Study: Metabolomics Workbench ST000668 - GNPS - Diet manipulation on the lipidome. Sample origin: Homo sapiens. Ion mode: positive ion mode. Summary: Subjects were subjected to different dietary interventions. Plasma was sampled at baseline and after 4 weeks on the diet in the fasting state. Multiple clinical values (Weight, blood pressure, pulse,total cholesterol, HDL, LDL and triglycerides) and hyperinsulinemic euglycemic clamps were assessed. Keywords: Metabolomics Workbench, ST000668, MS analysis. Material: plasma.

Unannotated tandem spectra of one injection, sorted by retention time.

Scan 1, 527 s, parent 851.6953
mz,intensity
369.3499,23
370.3531,6
724.6187,48
737.6157,100
851.6870,47

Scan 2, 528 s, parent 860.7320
mz,intensity
184.0720,4
369.3507,18
370.3509,6
549.4830,6
597.4813,6
724.6177,50
737.6141,100
792.6146,8
825.6885,41
851.6883,87
860.7256,23

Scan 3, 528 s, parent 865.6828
mz,intensity
184.0714,5
259.2045,4
369.3506,17
543.4348,4
547.4632,5
549.4854,7
597.4812,12
668.6217,5
724.6183,47
737.6151,100
792.6125,6
825.6890,81
851.6827,97
860.6333,4
860.7265,36
865.6832,81

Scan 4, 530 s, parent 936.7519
mz,intensity
599.4977,8
621.4815,4
703.5565,73
739.6273,100
878.6904,7
901.7196,48

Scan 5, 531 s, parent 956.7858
mz,intensity
599.4973,5
703.5557,15
739.6261,21
878.6893,5
901.7184,29
921.7471,5
936.7352,100
956.7848,75

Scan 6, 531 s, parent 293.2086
mz,intensity
55.0557,3
121.0607,15
135.1300,8
293.2065,100

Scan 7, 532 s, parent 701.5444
mz,intensity
147.1149,2
161.1308,2
287.2728,1
293.2095,12
311.2220,2
333.2020,10
369.3493,33
370.3527,3
679.5740,2
701.5432,100

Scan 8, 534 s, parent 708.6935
mz,intensity
59.0621,7
264.2666,9
632.6284,37
650.6345,8
672.6210,100
708.6924,22

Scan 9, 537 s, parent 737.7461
mz,intensity
59.0623,6
88.1128,28
341.3018,11
441.2868,4
607.5604,25
632.6306,7
647.4542,100
647.5526,15
737.7443,51

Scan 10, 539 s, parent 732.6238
mz,intensity
264.2684,6
341.2060,7
369.3492,10
580.5329,5
632.6280,31
650.6412,4
709.5483,100
709.6990,7
732.6238,26

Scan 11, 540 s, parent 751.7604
mz,intensity
88.1122,4
102.1272,5
341.2036,5
369.3497,13
580.5394,5
632.6288,26
709.5454,100
709.6958,8
732.5501,4
732.6213,33
745.6151,57
751.7569,7

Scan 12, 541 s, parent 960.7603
mz,intensity
631.4885,4
904.7256,23
925.7181,11
941.7164,100

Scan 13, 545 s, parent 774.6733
mz,intensity
184.0724,34
369.3500,12
669.5581,5
708.6229,13
708.6863,4
721.6174,22
758.5629,100

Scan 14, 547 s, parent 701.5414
mz,intensity
293.2094,5
311.2218,6
369.3493,68
370.3540,4
646.6445,11
647.4531,16
685.5485,100
696.5833,34
701.5408,42

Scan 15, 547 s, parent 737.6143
mz,intensity
59.0623,12
293.2085,4
311.2198,5
333.2017,6
369.3485,60
646.6398,8
647.4567,15
685.5490,100
696.5861,30
701.5365,92
737.6174,61

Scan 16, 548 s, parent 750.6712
mz,intensity
88.1129,48
311.2213,5
333.2020,6
369.3493,50
646.6439,10
647.4512,16
664.6662,5
685.5496,94
696.5888,32
696.6517,7
701.5413,87
709.3727,9
737.6125,100
737.7498,10
750.6683,78

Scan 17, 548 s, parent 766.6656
mz,intensity
88.1127,14
184.0719,39
685.5428,13
696.5887,7
701.5417,7
737.6066,12
750.6672,18
760.5789,99
760.6338,11
762.5928,100
766.6622,73

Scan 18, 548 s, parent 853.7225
mz,intensity
184.0721,11
597.4845,3
685.5472,4
696.5840,2
701.5405,3
737.6115,3
750.6677,6
760.5790,39
762.5920,32
766.5833,6
766.6605,30
853.7180,100

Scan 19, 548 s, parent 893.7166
mz,intensity
277.2130,2
549.4835,5
561.4489,4
563.4637,2
573.4849,1
575.4992,1
577.5173,1
587.4621,2
589.4782,2
597.4861,1
601.5137,2
615.4955,4
760.5804,5
762.5933,4
766.6623,4
825.6917,1
843.7003,11
853.7162,23
860.7265,12
893.7159,100

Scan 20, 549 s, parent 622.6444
mz,intensity
143.0143,57
203.0734,15
268.3011,39
282.3106,14
329.2104,44
347.2220,19
369.3376,24
515.4061,100
532.3754,5
532.4321,26
532.4432,9
604.6423,5

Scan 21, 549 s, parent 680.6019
mz,intensity
367.3336,10
369.3502,100
622.6478,4
645.5558,15
671.5729,32

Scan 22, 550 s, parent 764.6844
mz,intensity
184.0726,5
369.3495,100
671.5726,7
680.6168,11
695.5734,5
711.5634,72
716.6298,11
730.6104,11
734.5602,5
734.6368,66

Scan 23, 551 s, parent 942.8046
mz,intensity
879.7369,10
919.7320,100
942.8028,34

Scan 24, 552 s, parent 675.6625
mz,intensity
360.3513,25
640.6242,100
675.6620,13

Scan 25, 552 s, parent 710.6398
mz,intensity
360.3503,21
369.3499,16
640.6254,100
675.6594,6
710.6369,16

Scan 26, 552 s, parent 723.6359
mz,intensity
59.0624,23
360.3498,15
369.3496,38
640.6252,100
675.6595,6
692.6318,6
710.6375,32
723.6359,77

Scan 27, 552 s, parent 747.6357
mz,intensity
59.0624,28
360.3496,3
367.2229,5
369.3488,20
370.3532,14
640.6242,36
692.6240,3
710.6315,10
717.6298,5
723.6332,47
735.5645,62
735.6396,41
747.6366,100

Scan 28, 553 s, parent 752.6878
mz,intensity
88.1124,23
369.3487,10
370.3520,6
640.6246,18
710.6353,7
723.6331,26
735.5629,34
735.6435,24
747.6332,100
752.6863,57

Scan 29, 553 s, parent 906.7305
mz,intensity
184.0722,11
579.5241,1
595.4639,1
633.5026,2
640.6257,3
723.6337,4
735.5646,6
735.6422,4
747.6354,14
752.5460,2
752.6862,21
771.6310,12
871.7329,2
889.7297,1
906.7318,100

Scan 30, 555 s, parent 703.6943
mz,intensity
319.2223,6
369.3497,42
640.6232,62
671.5694,7
687.5624,71
688.5675,92
703.6908,100

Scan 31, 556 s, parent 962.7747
mz,intensity
573.4819,17
575.4988,9
577.5140,20
589.4781,5
599.4958,27
601.5123,13
613.4725,7
625.5113,4
837.7248,8
855.7327,100
869.7145,22
886.7390,14
890.7667,42
892.7401,7
927.7550,84
945.7412,11
962.7685,71

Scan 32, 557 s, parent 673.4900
mz,intensity
147.1159,6
161.1322,5
275.1999,5
293.2112,20
360.3512,63
369.3504,100
370.3532,24
371.3563,16
638.6118,15
643.6323,5
661.5441,15

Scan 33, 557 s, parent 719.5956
mz,intensity
369.3504,100
681.6215,16
696.5916,36
719.6040,6

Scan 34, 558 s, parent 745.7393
mz,intensity
88.1130,21
293.2109,4
369.3504,100
681.6226,25
696.5888,50
719.6054,11
745.7416,13

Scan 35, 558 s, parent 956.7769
mz,intensity
277.2155,9
575.4993,15
577.5164,12
601.5167,32
603.5327,18
613.4802,56
615.4931,39
621.4836,5
639.4938,5
657.5051,7
877.7227,38
895.7350,100
912.7598,80
921.7521,6

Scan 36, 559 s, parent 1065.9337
mz,intensity
149.0230,6
391.2827,68
577.5148,6
601.5162,7
603.5306,11
613.4786,13
615.4928,9
640.6246,34
657.5056,7
675.6616,17
877.7225,11
895.7322,33
912.7589,24
921.7469,6
956.7938,100
1065.9359,13

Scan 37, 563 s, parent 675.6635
mz,intensity
360.3508,46
369.3510,4
640.6233,100
642.2774,7
658.6358,5
675.6612,22

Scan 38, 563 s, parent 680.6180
mz,intensity
360.3507,10
369.3497,3
640.6243,47
680.6156,100

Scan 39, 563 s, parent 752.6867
mz,intensity
88.1130,11
640.6278,7
680.6163,100
723.6333,31
752.6838,16

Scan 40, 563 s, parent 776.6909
mz,intensity
88.1126,7
640.6231,7
680.6160,100
723.6331,32
752.6833,23
776.6796,30
